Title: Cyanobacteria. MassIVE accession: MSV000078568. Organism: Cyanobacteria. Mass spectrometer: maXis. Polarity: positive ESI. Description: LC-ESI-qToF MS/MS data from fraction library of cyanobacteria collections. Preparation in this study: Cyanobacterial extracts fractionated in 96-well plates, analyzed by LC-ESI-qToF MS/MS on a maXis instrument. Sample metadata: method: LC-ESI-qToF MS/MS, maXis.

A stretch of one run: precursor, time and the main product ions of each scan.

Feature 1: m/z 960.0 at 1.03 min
strong (>30%): 960.0
weak (<5%): 57.7 101.0 527.8 604.7 719.0 720.1 817.6 826.7 827.8 834.3 834.7 862.0 899.9 920.3 947.9 950.2 951.6 955.5 957.0 957.2 959.8

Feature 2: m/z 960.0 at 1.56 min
strong (>30%): 960.0
medium (5-30%): 645.9 700.7 775.4 832.7 834.7 839.8 844.7 907.9 958.0

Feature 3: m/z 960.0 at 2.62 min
strong (>30%): 960.0
medium (5-30%): 277.1 347.3 374.4 438.0 471.9 535.8 608.7 694.9 706.2 726.7 744.5 748.3 753.3 784.7 794.6 795.1 830.0 849.2 875.1 941.1 958.0

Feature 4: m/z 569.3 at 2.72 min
strong (>30%): 569.3
medium (5-30%): 152.9 171.0 454.6 545.0 545.5 546.5 567.3
weak (<5%): 246.1 359.9 414.9 421.0 443.9 447.5 475.8 520.0 529.5 536.7 546.0 547.5 549.5 552.8

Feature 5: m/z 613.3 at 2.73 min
strong (>30%): 613.3
medium (5-30%): 222.0 224.5 242.1 307.0 311.0 353.2 399.5 433.9 438.7 441.3 454.9 461.8 463.9 474.8 491.8 501.5 518.1 608.8 611.3 613.2 613.3

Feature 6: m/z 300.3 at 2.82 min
strong (>30%): 300.3
medium (5-30%): 140.1 163.0 218.0 228.8 235.2 241.0 275.3
weak (<5%): 146.1 156.1 181.0 185.1 193.1 195.1 204.5 204.8 219.1 223.1 253.0 259.0 261.5 263.1

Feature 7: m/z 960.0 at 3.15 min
strong (>30%): 960.0
medium (5-30%): 111.5 156.1 265.0 380.8 465.5 640.5 885.0 960.2
weak (<5%): 476.9 490.0 547.5 605.8 677.4 739.3 774.0 793.8 847.1 861.4 906.8 910.0 914.2

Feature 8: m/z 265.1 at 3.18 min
strong (>30%): 265.1
weak (<5%): 98.9 125.4 135.0 156.0 162.5 173.1 179.1 187.1 187.3 187.6 203.1 203.1 219.1 223.8 227.7 238.1 246.1 247.5 253.1 263.1 263.2

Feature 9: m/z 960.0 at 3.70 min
strong (>30%): 960.0
medium (5-30%): 341.1 503.6 799.1 829.6 940.2 959.8
weak (<5%): 227.0 258.9 429.2 470.3 484.2 685.2 700.3 767.6 794.8 815.7 828.3 854.7 858.6 883.0 906.3

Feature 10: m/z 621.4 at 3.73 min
strong (>30%): 621.4
medium (5-30%): 230.9 313.9 462.8 463.2 537.0 543.2 544.8 621.5
weak (<5%): 185.2 226.9 336.2 454.2 467.9 484.6 494.8 512.8 526.4 546.8 574.2 609.1 619.7

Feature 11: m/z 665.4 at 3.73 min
strong (>30%): 665.4
medium (5-30%): 437.2 438.2
weak (<5%): 198.1 199.2 275.1 281.0 325.3 402.8 494.8 495.3 504.6 564.3 569.3 576.0 582.0 586.7 605.7 608.7 628.8 663.3 663.5

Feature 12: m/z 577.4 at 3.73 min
strong (>30%): 577.4
medium (5-30%): 419.2
weak (<5%): 145.3 168.1 259.1 292.9 301.0 307.2 319.1 373.9 403.8 420.2 447.8 491.0 510.0 528.5 528.6 530.0 557.3 570.9 575.3 577.0

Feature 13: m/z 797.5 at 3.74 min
strong (>30%): 797.5
medium (5-30%): 147.1 185.2 311.9 320.0 339.6 437.2 438.2 446.9 510.8 578.3 604.2 616.7 622.7 653.7 663.4 674.7 704.7 712.6 735.7 751.2 754.1

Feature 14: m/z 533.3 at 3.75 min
strong (>30%): 533.3
weak (<5%): 185.2 203.0 225.8 258.9 282.0 303.0 312.0 341.2 356.9 375.2 376.2 401.4 402.1 414.5 424.8 437.2 458.3 478.2 513.3 514.3 533.4

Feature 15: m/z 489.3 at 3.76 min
strong (>30%): 489.3
medium (5-30%): 163.9 191.2 231.1 243.1 265.4 288.9 297.2 331.2 333.9 349.0 393.1 402.4 422.3 441.2 469.3 489.2 489.2
weak (<5%): 335.0 356.9 362.9 375.0

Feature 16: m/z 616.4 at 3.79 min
strong (>30%): 86.7 179.0 185.2 186.2 299.9 437.2 545.4 551.9 599.4 616.4
medium (5-30%): 159.1 201.1 259.6 277.1 361.2 421.4 438.2 490.3 499.9 581.0 585.3 613.3

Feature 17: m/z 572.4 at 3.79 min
strong (>30%): 185.2 437.2
medium (5-30%): 70.1 186.2 219.1 291.2 360.8 379.2 438.2 442.9 444.0 460.0 507.7 514.9 528.5 536.5 555.4 556.3 569.0 570.3 570.4 572.4

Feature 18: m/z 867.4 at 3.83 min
strong (>30%): 453.2
medium (5-30%): 195.3 226.1 279.2 282.0 322.9 358.8 437.2 438.2 452.9 453.0 454.2 455.2 456.2 570.3 655.7 711.7 739.8 776.7 785.0 805.4
weak (<5%): 457.2

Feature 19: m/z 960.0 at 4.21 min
strong (>30%): 960.0
weak (<5%): 159.2 325.1 425.8 471.2 518.3 702.8 745.7 763.0 811.3 839.7 848.7 849.7 860.6 882.0 884.6 897.7 901.4 913.8 914.7 944.0 958.0

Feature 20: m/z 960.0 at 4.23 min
strong (>30%): 960.0
weak (<5%): 307.2 362.2 450.3 575.1 594.9 620.2 623.6 693.5 726.9 729.4 812.6 815.6 846.6 853.1 855.7 871.7 899.8 903.5 956.5 958.0 960.1

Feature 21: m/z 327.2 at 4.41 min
strong (>30%): 327.2
medium (5-30%): 82.6 105.1 112.8 133.1 157.1 188.0 192.1 197.1 221.0 238.9 244.1 249.2 285.3 293.0 294.3 296.0 306.9 316.4 321.9 325.2 327.3

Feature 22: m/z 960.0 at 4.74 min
strong (>30%): 960.0
weak (<5%): 122.1 175.0 327.5 408.4 555.1 616.8 626.7 652.7 684.8 725.6 733.3 742.6 751.8 769.7 784.0 847.7 870.2 877.6 882.4 886.8 941.0

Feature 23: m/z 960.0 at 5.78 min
strong (>30%): 960.0
medium (5-30%): 653.5 775.1 958.0
weak (<5%): 135.1 380.9 421.8 556.9 624.2 678.3 689.1 772.2 796.2 798.8 824.7 826.8 882.1 890.7 899.7 914.8 926.4 960.3

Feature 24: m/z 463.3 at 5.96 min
strong (>30%): 463.3
medium (5-30%): 460.3
weak (<5%): 133.1 136.0 147.1 199.1 205.1 221.1 243.1 254.1 265.2 291.2 299.9 346.2 389.2 406.2 413.0 422.7 431.4 452.3 460.8 461.3

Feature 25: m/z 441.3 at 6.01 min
strong (>30%): 441.3
medium (5-30%): 177.1
weak (<5%): 133.1 155.1 164.1 165.1 199.1 221.2 243.2 276.2 283.2 291.2 358.9 367.2 376.6 390.0 394.9 399.9 426.0 430.2 430.8 440.9

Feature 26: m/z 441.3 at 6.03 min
strong (>30%): 441.3
weak (<5%): 121.1 155.6 159.0 163.1 165.1 177.1 199.1 229.2 288.9 349.3 353.2 364.9 367.2 367.7 396.4 400.5 407.7 417.2 438.2 438.8 439.2

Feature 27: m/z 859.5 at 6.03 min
strong (>30%): 859.5
medium (5-30%): 535.4 584.7 859.7
weak (<5%): 287.1 332.9 447.2 554.2 584.9 653.8 678.5 687.8 693.5 699.7 707.7 721.2 758.7 761.7 792.7 797.4 806.5 846.1

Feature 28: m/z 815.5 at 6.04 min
strong (>30%): 815.5
medium (5-30%): 222.1 730.3
weak (<5%): 169.1 185.5 256.0 287.2 325.2 350.2 395.2 564.0 577.7 635.2 651.6 688.7 718.7 738.7 751.4 753.1 785.5 813.5 815.8

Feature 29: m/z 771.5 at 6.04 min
strong (>30%): 771.5
medium (5-30%): 218.1 441.3 458.3 476.8 479.2 496.9 625.1 662.1 675.2 698.3 701.2 702.5 767.3 767.5
weak (<5%): 440.8 545.8 558.7 569.8 605.8 685.4 771.4

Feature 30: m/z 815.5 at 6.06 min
strong (>30%): 815.5
weak (<5%): 121.1 165.1 172.9 223.5 244.1 258.1 374.2 460.8 463.2 511.9 589.5 595.7 606.8 723.8 725.7 729.8 756.1 774.4 779.5 801.7 811.6

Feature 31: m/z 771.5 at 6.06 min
strong (>30%): 771.5
weak (<5%): 165.1 226.9 266.2 291.1 297.2 299.2 346.2 413.1 452.2 498.9 545.9 640.8 648.5 656.9 663.7 680.8 685.4 734.3 767.4 768.6 769.2

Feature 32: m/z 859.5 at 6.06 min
strong (>30%): 859.5
medium (5-30%): 230.1 301.1 376.9 603.3 632.7 671.3 716.6 716.7 736.8 756.8 772.7
weak (<5%): 335.1 540.7 587.3 611.9 638.7 737.0 779.7 818.7 855.6 859.6

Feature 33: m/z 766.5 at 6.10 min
strong (>30%): 83.9 133.1 161.6 241.4 248.2 389.2 424.9 485.9 573.7 634.3 665.2 667.8 673.4 683.4 726.0 766.5
medium (5-30%): 247.2 303.1 463.2 694.8 709.7 749.5

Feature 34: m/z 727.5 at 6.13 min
strong (>30%): 727.5
weak (<5%): 90.4 215.1 279.2 355.2 359.2 374.2 419.2 458.8 461.3 618.2 627.5 640.2 641.4 642.3 657.8 674.3 711.3 723.5 724.0 727.2 727.6

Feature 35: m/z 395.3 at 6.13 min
strong (>30%): 395.3
medium (5-30%): 119.1 146.1 183.0 220.9 233.1 235.7 240.1 281.1 305.5 314.2 326.2 331.1 332.5 344.3 347.2 352.5 355.2 356.8 392.3 393.2 395.2

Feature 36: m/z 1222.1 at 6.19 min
strong (>30%): 301.1 302.1
medium (5-30%): 113.3 299.2 303.1 944.0 1107.2 1142.9
weak (<5%): 54.1 164.3 171.7 240.1 282.9 297.2 302.1 319.1 342.2 715.7 1041.7 1185.8 1191.5 1205.1

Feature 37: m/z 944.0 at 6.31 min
strong (>30%): 944.0
medium (5-30%): 83.7 365.9 435.0 453.1 621.8 636.3 678.8 689.3 735.9 741.6 789.2 819.6 849.6 850.5 865.2 865.6 895.9 941.6 943.6 944.3

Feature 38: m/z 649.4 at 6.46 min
strong (>30%): 649.4
weak (<5%): 71.9 150.5 159.0 191.1 201.0 301.1 307.1 310.3 312.2 370.2 375.3 387.2 432.9 486.8 512.8 523.7 526.3 567.8 589.1 628.5 645.2

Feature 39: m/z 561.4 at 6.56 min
strong (>30%): 561.4
medium (5-30%): 227.0 265.1 284.0 288.9 319.9 387.0 388.3 430.2 432.5 451.8 466.5 476.6 489.9 493.1 498.5 510.0 519.5 528.5 541.2 542.7 550.5

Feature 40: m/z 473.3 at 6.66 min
strong (>30%): 473.3
medium (5-30%): 101.4 137.0 168.1 215.1 239.1 263.1 300.9 360.9 376.6 381.3 408.7 439.3 442.0 446.2 450.7 456.3 468.3 471.3 471.8 473.3 473.4

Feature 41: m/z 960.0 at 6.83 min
strong (>30%): 960.0
medium (5-30%): 873.2 902.2
weak (<5%): 194.2 321.2 369.4 371.2 471.1 693.2 707.3 757.8 825.2 846.7 848.4 853.3 858.7 859.8 869.8 904.7 906.9 910.8 911.4

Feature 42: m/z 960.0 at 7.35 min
strong (>30%): 960.0
medium (5-30%): 702.2 830.2 848.0 901.5
weak (<5%): 127.1 226.9 305.0 388.0 388.2 394.3 508.8 698.8 712.1 792.2 851.7 857.8 879.7 888.0 908.2 909.7 960.1

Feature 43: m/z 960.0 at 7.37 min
strong (>30%): 960.0
medium (5-30%): 958.0
weak (<5%): 265.2 377.3 426.6 595.4 645.2 654.7 740.1 804.3 821.2 822.7 838.2 850.7 872.7 874.4 887.1 892.7 898.2 915.1 955.3 956.5

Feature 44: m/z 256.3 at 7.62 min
strong (>30%): 256.3
weak (<5%): 48.5 63.1 105.1 107.1 109.1 113.1 160.9 173.0 175.2 177.2 178.9 189.2 201.2 204.6 209.2 214.4 217.0 218.1 223.6 233.6 235.7

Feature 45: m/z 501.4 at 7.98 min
strong (>30%): 501.3 501.4
medium (5-30%): 109.1 110.2 227.0 230.1 237.0 278.0 320.9 336.2 350.9 362.9 368.3 370.9 384.8 401.2 417.8 431.0 461.0 467.3 494.8 499.4

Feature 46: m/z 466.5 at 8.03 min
strong (>30%): 466.5
medium (5-30%): 126.0 135.1 167.1 170.5 210.1 215.9 315.2 323.7 328.9 333.0 353.3 363.2 413.2 418.5 421.3 422.9 428.4 447.8 449.4 463.8 466.7

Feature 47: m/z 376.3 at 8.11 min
strong (>30%): 265.2 376.3
medium (5-30%): 68.9 95.1 109.1 131.0 165.2 172.9 210.1 212.3 230.8 231.0 264.2 268.4 305.2 306.0 339.2 340.2 341.2 348.5 358.3 376.2

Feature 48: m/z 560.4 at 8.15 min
strong (>30%): 560.4
medium (5-30%): 288.9 557.3 557.9 558.3 558.4
weak (<5%): 220.2 220.9 221.6 240.1 249.1 309.5 362.9 369.3 424.9 492.9 493.9 514.8 523.3 524.8 526.8 560.3

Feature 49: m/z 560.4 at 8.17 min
strong (>30%): 560.4
medium (5-30%): 288.9 309.3
weak (<5%): 121.1 220.9 226.9 292.0 311.3 379.3 395.3 418.9 424.9 444.9 450.8 494.8 532.3 539.2 542.5 546.0 557.3 560.2 560.6

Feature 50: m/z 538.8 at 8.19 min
strong (>30%): 309.3 507.5 538.8
medium (5-30%): 140.1 140.9 203.1 293.8 328.7 339.5 360.9 368.5 401.2 421.3 442.6 443.1 480.0 480.5 500.3 508.0 510.0 519.5 538.4

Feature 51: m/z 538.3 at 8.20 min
strong (>30%): 538.3
medium (5-30%): 309.3 498.5 502.3 507.5
weak (<5%): 171.0 199.1 276.2 285.2 438.3 462.7 481.4 501.0 501.3 505.9 510.0 528.4 534.8 535.3 535.8 536.4 538.1

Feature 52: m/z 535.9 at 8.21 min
strong (>30%): 95.1 111.1 127.1 152.1 183.1 227.0 236.1 309.3 327.1 327.2 364.2 430.9 443.5 472.3 473.7 479.0 513.4 524.9 527.9 528.1 528.4 535.9

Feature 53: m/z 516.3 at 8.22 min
strong (>30%): 516.3
medium (5-30%): 169.1 271.1 309.3 439.3 514.3 514.4
weak (<5%): 133.1 220.9 227.0 254.1 265.2 395.2 422.8 433.3 434.2 457.7 465.0 479.4 494.7 513.3 513.6

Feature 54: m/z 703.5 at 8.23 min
strong (>30%): 703.5
medium (5-30%): 55.2 138.2 185.2 227.0 227.2 282.7 335.5 346.9 362.9 416.9 478.3 516.8 553.3 566.9 589.9 626.2 632.8 634.9 646.9 701.3 701.4

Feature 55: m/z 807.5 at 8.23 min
strong (>30%): 807.5
medium (5-30%): 201.0 213.1 221.1 264.9 313.2 391.2 413.3 427.3 466.9 498.3 520.7 545.3 549.2 600.4 644.8 661.1 699.3 712.8 723.7 758.4 805.3

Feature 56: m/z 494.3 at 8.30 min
strong (>30%): 494.3
medium (5-30%): 494.6
weak (<5%): 159.1 196.1 199.1 210.6 232.1 288.9 309.3 309.8 330.2 364.3 399.2 450.8 459.3 466.8 470.6 490.7 490.8 491.8 492.3 492.5

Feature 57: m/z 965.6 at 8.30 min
strong (>30%): 965.6
medium (5-30%): 117.1 159.0 265.3 294.2 310.3 350.9 572.9 662.2 763.1 836.6 841.7 868.4 872.3 881.8 911.7 922.0 922.7 949.4 962.0 962.4 965.9

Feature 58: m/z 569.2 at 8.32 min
strong (>30%): 569.2
medium (5-30%): 118.0 159.0 227.0 285.2 288.9 313.3 327.9 381.4 399.1 400.2 410.7 447.9 455.9 469.0 491.8 538.4 546.3 566.8 567.3 568.9 569.3

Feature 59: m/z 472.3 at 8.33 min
strong (>30%): 472.3
medium (5-30%): 133.1 175.1 227.0 231.1 242.9 251.0 279.1 291.2 320.9 357.2 359.9 365.2 373.9 379.8 382.2 414.3 449.9 469.3 469.8 472.4
weak (<5%): 309.3

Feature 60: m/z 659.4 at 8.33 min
strong (>30%): 659.4
medium (5-30%): 265.2 291.2 292.3 329.2 411.9 447.4 451.3 461.1 484.8 545.1 634.8 656.4 657.3 657.9
weak (<5%): 184.1 205.1 263.1 446.3 571.2 586.7 659.6

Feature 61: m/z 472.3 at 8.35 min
strong (>30%): 472.3
weak (<5%): 155.6 174.1 268.2 309.3 356.9 390.4 400.3 406.9 409.9 420.0 430.3 438.9 440.9 456.5 458.2 469.3 469.8 470.3 472.2 472.4 472.6

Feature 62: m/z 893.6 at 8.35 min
strong (>30%): 893.6
medium (5-30%): 82.1 85.5 107.1 220.9 227.0 248.7 289.9 309.3 350.9 356.9 444.8 502.8 521.7 527.7 573.5 669.4 684.7 697.6 698.7 857.0 889.5

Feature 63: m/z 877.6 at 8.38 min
strong (>30%): 877.6
medium (5-30%): 165.9 306.9 321.3 640.2 739.3 824.8
weak (<5%): 153.2 159.0 186.1 310.3 470.7 562.8 677.8 700.6 712.5 745.9 749.8 779.7 838.4 840.6 842.3
